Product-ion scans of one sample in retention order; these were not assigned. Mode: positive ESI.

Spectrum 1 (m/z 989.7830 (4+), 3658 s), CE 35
619.9497;8, 774.4023;9, 775.4181;24, 803.1238;8, 803.9137;17, 851.3218;6, 859.2980;17, 860.2803;40, 861.1732;10, 905.3206;45, 906.1025;34, 909.2056;27, 910.0009;40, 911.1201;6, 1066.9668;8, 1068.2451;100, 1069.1985;65, 1070.2554;13, 1117.1565;14, 1117.7990;78, 1118.7913;67, 1119.5356;9, 1140.2378;6, 1174.2725;22, 1175.0530;13, 1202.3409;25, 1203.4119;81, 1204.4031;14, 1222.6433;8, 1238.5481;13, 1239.6060;9, 1240.5289;15, 1356.7643;7, 1357.4633;20, 1358.1522;33, 1358.9042;12

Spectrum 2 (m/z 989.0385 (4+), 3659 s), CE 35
610.9452;7, 774.4541;23, 802.7250;19, 803.8663;14, 805.5062;8, 808.3400;8, 826.3748;30, 835.4305;8, 859.3650;33, 860.1112;29, 905.1155;83, 906.0675;14, 909.1466;88, 910.1885;26, 994.7850;8, 1067.3893;65, 1068.2617;100, 1069.1609;7, 1069.9948;16, 1116.9451;30, 1117.8230;62, 1173.7338;21, 1174.7120;8, 1201.5153;17, 1202.1172;21, 1202.7480;87, 1203.5771;7, 1220.4995;11, 1238.5247;31, 1239.5134;11, 1240.5908;12, 1252.3110;11, 1356.3712;18, 1357.3917;48, 1484.4054;6, 1605.6420;6

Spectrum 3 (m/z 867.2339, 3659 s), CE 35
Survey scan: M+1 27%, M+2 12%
391.1673;34, 433.2159;22, 448.3408;20, 502.3141;100, 586.0686;51, 619.3527;24, 623.1787;22, 673.2073;41, 676.3692;30, 683.7781;56, 691.3326;22, 704.5076;54, 725.7166;15, 730.1987;51, 733.3221;24, 744.3761;36, 751.9936;28, 781.8443;54, 805.4257;44, 813.3661;11, 823.4624;68, 826.4570;82, 832.1691;22, 834.9789;54, 847.9313;46, 849.1296;78, 855.4348;54

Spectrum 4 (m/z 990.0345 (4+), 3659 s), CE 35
621.1472;10, 725.6336;9, 774.6882;14, 775.6310;19, 802.9730;11, 803.9934;26, 804.9362;11, 859.9733;26, 860.6227;22, 905.6771;62, 906.3884;30, 909.0834;19, 910.0798;75, 910.8093;19, 938.3224;9, 938.9574;10, 1067.4001;12, 1068.1815;42, 1068.8103;100, 1069.7607;47, 1070.9320;18, 1071.6079;9, 1117.8428;73, 1118.7939;64, 1120.1506;10, 1174.3016;22, 1175.1432;39, 1176.2650;11, 1203.1327;81, 1204.1123;73, 1221.6006;9, 1240.4071;22, 1241.4954;13, 1357.3884;39, 1358.1935;28, 1358.8369;19

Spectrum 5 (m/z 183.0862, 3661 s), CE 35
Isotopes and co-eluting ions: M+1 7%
68.9617;4, 98.8863;3, 111.0139;3, 123.0502;3, 129.0495;10, 141.8766;16, 146.9608;61, 165.0192;100

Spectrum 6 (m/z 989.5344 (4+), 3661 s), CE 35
579.3346;8, 620.1339;12, 743.2579;8, 774.4200;12, 775.3662;17, 795.3190;9, 803.8108;12, 859.5051;29, 860.4550;12, 861.1151;9, 905.0217;28, 905.7057;44, 909.1053;28, 909.8319;43, 910.8761;9, 1067.6731;32, 1068.5886;100, 1069.4365;18, 1070.4036;18, 1071.1006;9, 1116.9110;22, 1117.7473;75, 1118.8645;31, 1173.7754;11, 1174.4553;34, 1175.1377;10, 1201.8755;15, 1202.8719;68, 1203.7803;48, 1238.1299;8, 1239.1472;10, 1240.5529;17, 1241.5896;9, 1356.9872;22, 1357.9148;42, 1358.8148;8

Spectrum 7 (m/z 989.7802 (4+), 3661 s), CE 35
620.9533;11, 774.9674;12, 775.9254;11, 802.7808;13, 804.1143;13, 809.8457;8, 859.7534;27, 860.5312;39, 900.5055;7, 905.4310;68, 906.1284;41, 908.9337;32, 909.7908;46, 910.5408;23, 975.9690;7, 1067.2266;10, 1068.3401;100, 1069.2181;91, 1070.4534;25, 1117.3861;34, 1118.0924;45, 1118.7598;55, 1119.7427;13, 1174.3066;12, 1175.3195;34, 1202.4983;52, 1203.1809;48, 1203.8579;34, 1204.7656;14, 1222.4741;10, 1238.3899;17, 1239.5371;13, 1240.5562;15, 1241.4910;11, 1357.6663;33, 1358.5123;39

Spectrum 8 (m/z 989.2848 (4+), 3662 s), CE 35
571.1440;7, 725.6794;11, 774.1064;14, 774.9963;21, 803.1532;17, 826.4039;14, 859.5940;18, 860.2665;14, 860.9111;8, 904.8621;8, 905.4949;80, 906.8440;8, 909.0735;39, 909.8806;25, 938.0118;9, 975.6538;6, 1067.3818;46, 1068.2783;100, 1069.2225;9, 1070.1504;14, 1116.8682;35, 1117.4871;40, 1118.2354;43, 1119.0874;8, 1139.4220;11, 1173.1403;8, 1174.2292;28, 1175.1331;7, 1202.0602;59, 1202.9026;48, 1203.6819;16, 1238.3369;14, 1239.5487;11, 1240.5609;17, 1357.0647;43, 1358.0143;20

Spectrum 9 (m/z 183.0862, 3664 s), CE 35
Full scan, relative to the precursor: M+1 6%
68.9523;4, 99.0129;2, 111.0351;3, 122.9727;2, 128.9601;11, 141.9819;13, 146.9755;60, 164.9706;100

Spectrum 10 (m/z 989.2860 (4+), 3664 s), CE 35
619.9321;11, 774.2069;10, 775.0798;16, 775.9286;7, 802.9867;15, 803.9432;8, 859.3944;23, 860.5201;15, 900.2776;8, 904.8865;34, 905.5656;25, 906.1962;16, 909.1029;47, 909.8671;32, 973.5017;8, 975.0742;10, 975.7916;7, 1067.3582;45, 1068.2773;100, 1069.1742;15, 1070.7991;8, 1116.6464;9, 1117.5072;59, 1118.1958;26, 1174.0720;26, 1175.0162;18, 1201.7505;19, 1202.6006;60, 1203.4248;41, 1221.7607;9, 1238.3369;10, 1239.4143;10, 1240.4473;13, 1356.6107;30, 1357.5121;21, 1358.1979;19

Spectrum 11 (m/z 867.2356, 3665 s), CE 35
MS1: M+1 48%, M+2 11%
477.4315;14, 481.5688;13, 492.4180;10, 524.1153;19, 543.3608;42, 571.6028;14, 586.4251;22, 604.7571;7, 605.4645;25, 623.4836;15, 627.2430;25, 643.6698;15, 679.3565;27, 701.6015;27, 708.6656;29, 729.4600;14, 733.4904;34, 747.4092;64, 773.6598;15, 808.4020;70, 820.3704;31, 823.4650;100, 835.3654;13, 837.5342;22, 848.5359;17, 849.2672;44

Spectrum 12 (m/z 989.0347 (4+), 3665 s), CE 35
496.3733;7, 620.0476;9, 725.4706;14, 774.5682;24, 775.6428;10, 782.9304;8, 802.8436;21, 803.8623;10, 859.2842;29, 860.2009;18, 900.0658;10, 904.8251;41, 905.5350;43, 908.9569;53, 909.6630;23, 917.3781;11, 937.8359;9, 995.1819;11, 1026.2754;9, 1066.9810;51, 1067.5900;37, 1068.2175;100, 1068.9166;18, 1070.5750;12, 1116.8505;42, 1117.8345;56, 1173.2811;9, 1173.9399;37, 1174.6360;12, 1201.9600;51, 1202.8474;68, 1238.6229;21, 1240.3503;21, 1356.3674;13, 1357.3383;38, 1358.1133;8

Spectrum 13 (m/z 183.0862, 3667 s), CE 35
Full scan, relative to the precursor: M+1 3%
68.9578;5, 98.9749;3, 111.0172;4, 123.0762;3, 128.9666;12, 141.9290;15, 147.0412;63, 164.9285;100

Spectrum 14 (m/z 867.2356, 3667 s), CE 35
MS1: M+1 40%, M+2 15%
271.2167;27, 393.2397;36, 394.9269;25, 404.8986;46, 443.3092;75, 462.9698;25, 471.4300;43, 502.4601;78, 519.3688;62, 521.2938;20, 558.3342;89, 583.4001;35, 585.4924;86, 587.7126;54, 605.0987;68, 618.5330;28, 641.6373;23, 650.3781;65, 657.3796;20, 667.2167;60, 674.4505;43, 685.5054;25, 689.5222;31, 703.4965;56, 704.1953;16, 733.4139;43, 807.0412;29, 835.1888;61, 849.0626;100

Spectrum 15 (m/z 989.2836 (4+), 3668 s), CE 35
579.1903;5, 620.5755;7, 745.4395;5, 753.5439;4, 774.6733;18, 775.6228;7, 783.0210;5, 803.1644;14, 803.9509;8, 859.3793;29, 860.4277;21, 905.0165;54, 905.8204;28, 908.8665;25, 909.6820;45, 910.4008;12, 1028.0366;6, 1067.5100;54, 1068.3176;100, 1069.1725;27, 1117.3651;58, 1118.2550;38, 1174.0807;32, 1175.0044;8, 1202.0012;33, 1202.7930;69, 1203.7166;19, 1204.7327;5, 1206.6798;5, 1221.4567;5, 1222.2556;7, 1238.3882;12, 1239.3145;9, 1240.4259;11, 1356.9780;31, 1357.9686;22

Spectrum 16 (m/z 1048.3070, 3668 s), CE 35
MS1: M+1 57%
682.5918;19, 693.4217;16, 716.6701;13, 719.7796;24, 739.1100;22, 809.3109;16, 886.4430;22, 901.4922;7, 972.9542;16, 1002.0813;15, 1002.8070;18, 1010.3445;100, 1029.2755;11, 1030.2760;12

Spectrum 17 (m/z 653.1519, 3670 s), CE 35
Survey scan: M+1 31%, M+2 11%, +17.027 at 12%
205.1039;100, 271.1716;71, 272.1836;59, 273.1522;37, 287.1282;100, 329.0925;29, 353.1859;3, 366.4207;11, 367.1311;76, 374.4134;3, 377.1476;3, 395.2261;15, 403.8096;3, 405.2224;3, 411.1822;3, 413.2070;4, 426.0229;2, 434.1517;6, 453.4957;3, 455.1584;3, 476.3517;3, 507.7037;3, 519.0595;13, 520.2906;53, 521.1236;68, 524.0692;3, 565.2930;3, 566.1577;3, 567.1974;8, 570.7442;2, 571.6274;4, 608.7085;3, 609.6666;4, 617.1105;12, 634.0413;12, 634.9953;25

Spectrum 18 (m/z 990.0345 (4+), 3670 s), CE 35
725.7611;10, 726.8673;7, 745.3206;7, 775.0209;14, 775.8213;14, 803.1339;11, 804.1826;18, 805.2941;7, 859.4829;10, 860.3005;38, 860.9410;18, 905.2488;11, 905.9772;89, 909.1693;27, 910.1477;61, 910.9873;21, 1028.1841;9, 1068.4282;95, 1069.3396;96, 1070.4590;36, 1071.3555;8, 1117.4442;38, 1118.3409;75, 1119.2278;43, 1174.5728;23, 1175.4084;20, 1176.2100;10, 1202.6326;32, 1203.5781;100, 1204.7267;21, 1222.1240;8, 1238.3578;7, 1240.4291;27, 1241.3406;15, 1357.5422;17, 1358.3409;44

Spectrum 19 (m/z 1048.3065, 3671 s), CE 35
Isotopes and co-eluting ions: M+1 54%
640.3440;22, 673.4526;20, 689.4807;50, 709.4809;30, 747.4243;20, 775.0757;22, 820.6467;32, 849.1852;36, 872.1951;58, 885.1530;100, 986.5104;97, 1011.1459;50, 1029.7964;59

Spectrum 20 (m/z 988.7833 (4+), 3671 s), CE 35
579.3479;8, 743.2621;14, 774.3274;33, 775.2815;9, 780.4186;7, 802.6647;10, 803.4486;14, 805.2948;7, 859.2412;28, 860.3242;22, 885.5850;8, 904.5737;25, 905.2238;52, 908.9170;44, 909.8630;24, 937.8230;17, 975.3024;10, 1026.1550;9, 1064.0106;8, 1067.0642;62, 1067.8907;100, 1068.7251;8, 1070.8414;7, 1116.5963;51, 1117.7622;30, 1139.8029;14, 1173.3042;23, 1174.2777;13, 1201.8948;55, 1202.9426;36, 1222.6990;9, 1238.5361;27, 1239.2020;7, 1240.5806;10, 1356.3004;24, 1357.2325;26

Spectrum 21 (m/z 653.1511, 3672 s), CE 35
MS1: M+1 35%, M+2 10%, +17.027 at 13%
205.0593;78, 271.0729;61, 272.0894;54, 273.1273;26, 287.1340;74, 313.1570;4, 329.1305;27, 349.3114;2, 353.1918;5, 367.1351;100, 395.0873;7, 435.3890;5, 449.1545;4, 472.3709;2, 477.1592;3, 503.1546;2, 515.2923;3, 519.3949;28, 520.1631;46, 521.1148;46, 566.0759;2, 567.2139;2, 617.3752;3, 634.4327;12, 635.1702;17

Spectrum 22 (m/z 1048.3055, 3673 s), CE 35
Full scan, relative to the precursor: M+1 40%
724.4568;93, 793.0317;52, 825.4957;79, 868.0670;50, 885.3439;58, 905.5144;69, 980.2750;46, 988.8444;36, 994.1254;100, 1004.0752;35, 1012.8982;73, 1029.1237;57

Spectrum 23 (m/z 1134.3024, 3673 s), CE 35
395.3890;30, 614.0788;30, 631.2871;37, 806.0631;32, 843.5093;58, 887.5424;64, 1002.2803;45, 1005.9697;26, 1116.5502;100

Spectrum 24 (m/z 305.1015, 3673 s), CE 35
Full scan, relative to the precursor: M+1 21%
203.0403;100

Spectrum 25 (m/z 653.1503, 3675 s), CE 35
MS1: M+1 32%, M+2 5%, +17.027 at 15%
205.1012;98, 232.9413;3, 271.1671;67, 272.1469;62, 273.1287;26, 287.0663;92, 329.1821;27, 349.0096;5, 353.2172;3, 365.2591;2, 367.0858;100, 382.9980;3, 395.2012;7, 403.2867;2, 405.0821;2, 431.1464;4, 433.2084;3, 441.3896;3, 449.3243;4, 455.3612;3, 475.9211;6, 476.7874;2, 485.2768;2, 519.1491;17, 520.1207;34, 521.1373;44, 533.4101;2, 565.0691;2, 565.8047;3, 566.8337;3, 567.5432;4, 581.3441;2, 598.8358;4, 617.2018;5, 620.3419;2, 634.8715;27

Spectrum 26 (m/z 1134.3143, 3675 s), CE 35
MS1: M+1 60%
620.4670;42, 632.1991;20, 634.4753;20, 808.4462;25, 810.4686;41, 846.1984;21, 869.3219;20, 946.3265;16, 953.6277;25, 954.6465;100, 972.0747;19, 1000.4788;30, 1090.3408;38, 1097.6980;37

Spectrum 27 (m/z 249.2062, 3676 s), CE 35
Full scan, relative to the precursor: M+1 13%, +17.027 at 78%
100.9410;6, 114.8860;32, 116.8374;14, 132.9161;3, 172.9716;100, 174.8844;8, 192.9590;3, 203.1255;3, 231.1027;19

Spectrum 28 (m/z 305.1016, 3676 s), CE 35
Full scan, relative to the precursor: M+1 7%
203.0376;100

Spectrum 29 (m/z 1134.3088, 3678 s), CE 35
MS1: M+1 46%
600.2438;23, 659.2333;29, 694.4263;25, 939.0671;47, 940.5743;84, 1016.3137;32, 1111.0664;100, 1115.5515;69

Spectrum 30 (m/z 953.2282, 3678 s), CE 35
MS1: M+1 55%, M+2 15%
286.9531;8, 328.6613;6, 335.2173;16, 344.3585;15, 355.2688;10, 359.1533;10, 372.9471;16, 391.2110;16, 395.0208;100, 409.0303;20, 415.3993;8, 541.5799;9, 586.3264;15, 607.3911;7, 625.3057;22, 642.1124;13, 643.3201;11, 699.5867;9, 726.5449;9, 750.8881;20, 773.4059;7, 777.7297;11, 788.6799;22, 791.5417;33, 805.1374;8, 867.2216;11, 883.3438;22, 898.8645;11, 909.4062;18, 934.5289;18, 935.7768;8

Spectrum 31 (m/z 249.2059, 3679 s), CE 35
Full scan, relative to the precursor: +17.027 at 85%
114.9507;29, 116.9418;13, 173.0021;100, 174.9436;6, 193.1982;2, 203.1200;2, 207.2018;3, 230.9803;17

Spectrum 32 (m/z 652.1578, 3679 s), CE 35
271.0630;100, 272.1158;89, 433.0156;3, 434.1454;7, 476.2061;4, 519.1311;27, 520.1148;83, 565.5895;4, 566.3416;5, 633.6252;4

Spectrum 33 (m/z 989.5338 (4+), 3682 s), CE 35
579.5626;6, 774.1666;8, 775.1628;13, 802.7974;10, 803.7406;11, 804.5552;8, 859.4937;26, 860.4825;27, 905.4028;86, 906.4336;8, 908.7551;16, 909.6283;48, 910.4619;11, 1026.3804;7, 1028.3291;7, 1067.2014;24, 1067.9683;53, 1068.7876;100, 1069.9280;20, 1071.0176;19, 1116.8678;21, 1117.5281;39, 1118.2729;55, 1119.0845;12, 1173.8943;21, 1174.7727;22, 1202.0161;19, 1202.8643;66, 1203.8665;51, 1220.4397;7, 1238.4944;15, 1239.3694;16, 1240.4778;20, 1357.0393;19, 1357.8734;37, 1358.8574;12

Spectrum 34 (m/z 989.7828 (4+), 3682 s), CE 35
620.7507;8, 726.2153;7, 727.1853;8, 775.2422;23, 776.0381;10, 803.0895;10, 804.1982;11, 835.5304;7, 859.4896;19, 860.4474;39, 861.4392;8, 905.5836;78, 906.5420;8, 909.0802;26, 909.8502;37, 910.5354;27, 938.6453;8, 1067.3313;16, 1068.3811;100, 1069.2549;60, 1070.9734;11, 1117.3909;59, 1118.3765;76, 1119.2145;16, 1141.2897;8, 1174.1660;22, 1175.2523;19, 1202.4309;50, 1203.4554;82, 1204.3728;20, 1238.4585;14, 1239.4197;12, 1240.5007;24, 1252.5243;9, 1357.2588;32, 1358.2418;31

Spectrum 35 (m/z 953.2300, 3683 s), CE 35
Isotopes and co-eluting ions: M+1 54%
377.0548;31, 395.0978;53, 400.9051;26, 405.2345;48, 409.1606;16, 433.9358;36, 493.4700;60, 591.3538;28, 607.1847;38, 627.3093;41, 647.3577;14, 653.0213;13, 662.4864;22, 684.9805;23, 691.5775;26, 701.4178;10, 705.1213;34, 726.5250;62, 776.5742;11, 785.3705;11, 871.0400;42, 872.9543;13, 891.3727;24, 909.3261;32, 917.1906;9, 925.3903;36, 934.1033;53, 935.3413;100

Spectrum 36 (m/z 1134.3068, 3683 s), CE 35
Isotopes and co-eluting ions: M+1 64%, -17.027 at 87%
615.0133;15, 632.1016;30, 633.1387;19, 764.4806;29, 826.2688;25, 841.7865;25, 864.7673;28, 952.9933;13, 1044.6284;33, 1048.1135;33, 1111.8328;100

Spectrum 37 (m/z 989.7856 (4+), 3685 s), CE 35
774.5929;11, 775.5422;12, 803.3881;12, 804.2220;6, 859.6466;19, 860.6599;30, 901.0264;6, 905.4188;44, 906.1152;29, 908.9797;19, 909.7072;29, 910.3079;19, 971.3944;6, 975.9060;7, 1026.2251;8, 1028.3210;9, 1067.5020;19, 1068.1444;46, 1068.8005;100, 1069.7031;21, 1070.9855;11, 1117.3865;37, 1118.0806;34, 1118.7092;40, 1119.5822;6, 1174.3191;13, 1175.2556;16, 1201.9858;13, 1202.6885;25, 1203.3633;54, 1204.3481;21, 1238.5175;15, 1240.4834;15, 1241.3550;7, 1357.4800;26, 1358.3390;21

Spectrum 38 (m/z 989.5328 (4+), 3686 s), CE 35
774.5330;16, 775.4503;16, 791.7068;7, 802.9545;13, 803.9043;7, 859.5029;20, 860.2338;14, 860.8629;11, 905.3243;72, 906.1508;13, 908.9874;29, 909.7081;56, 910.4113;9, 971.1855;10, 1028.4929;8, 1067.9091;100, 1068.8093;90, 1069.7720;8, 1070.6749;8, 1116.8977;23, 1117.6978;75, 1118.7113;43, 1174.3246;27, 1175.3575;12, 1201.9774;16, 1202.9886;97, 1203.8134;15, 1204.4392;10, 1221.3833;10, 1238.3925;10, 1239.3517;9, 1240.3422;22, 1252.5742;7, 1357.2365;29, 1358.0531;38, 1358.8002;7

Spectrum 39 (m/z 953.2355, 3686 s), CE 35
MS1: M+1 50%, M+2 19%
270.9975;9, 309.1640;17, 326.6912;7, 329.2953;6, 359.2941;11, 377.1403;9, 395.0943;100, 422.9693;7, 435.1467;8, 495.2724;5, 513.5056;4, 518.8939;8, 541.2884;5, 555.8644;7, 559.3210;26, 573.4544;6, 640.4189;6, 642.9467;15, 655.5310;8, 664.9581;6, 683.2694;12, 691.5532;17, 701.2370;6, 739.2975;7, 764.6236;11, 771.5485;11, 772.3978;6, 818.5203;4, 837.3550;8, 867.0515;26, 893.9128;5, 909.1089;18, 923.5560;14, 935.3345;9, 937.0212;15

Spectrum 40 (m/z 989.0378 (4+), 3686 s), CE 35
570.2729;11, 675.1501;11, 725.0130;18, 726.7518;15, 753.6197;12, 765.5304;15, 774.4214;30, 775.2987;15, 859.0525;15, 859.9567;34, 904.9368;86, 905.6660;28, 908.7279;50, 909.8885;50, 937.8717;15, 970.3661;24, 1026.2603;18, 1067.2621;96, 1068.1074;100, 1068.7705;57, 1069.9275;16, 1071.0546;12, 1116.8496;99, 1117.8633;65, 1172.9534;13, 1173.8623;29, 1174.7516;13, 1202.0374;63, 1202.6604;55, 1203.4760;33, 1220.5090;11, 1222.4573;13, 1238.2219;42, 1240.7996;15, 1356.6619;44, 1357.5231;53

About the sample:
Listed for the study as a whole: Petroselinum crispum, blank sample
MS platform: LTQ-FT (Thermo Fisher Scientific)
This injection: cultivar: Paramount; treatment: greenhouse grown, 34S labeled; organism: Petroselinum crispum; tissue: shoot
Title: LC-MS analysis of parsley
